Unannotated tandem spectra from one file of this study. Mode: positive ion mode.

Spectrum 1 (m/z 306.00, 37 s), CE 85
185.99 <11>; 184.99 <100>; 152.99 <4>

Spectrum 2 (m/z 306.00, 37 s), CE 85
186.02 <11>; 184.99 <100>; 152.97 <4>

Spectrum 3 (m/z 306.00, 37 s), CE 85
185.99 <9>; 185.01 <100>; 153.00 <4>

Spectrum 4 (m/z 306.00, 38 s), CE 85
290.00 <4>; 185.97 <9>; 185.03 <100>

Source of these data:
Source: Homo sapiens
MS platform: Thermo LTQ XL
Sample: dose: 62 ppb; extract: dried blood spot on filter paper; material: Blood; method: MALDI LTQ XL wide isolation MS/MS
Data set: Analysis of Dried Blood Spots by MALDI-MS
Accession: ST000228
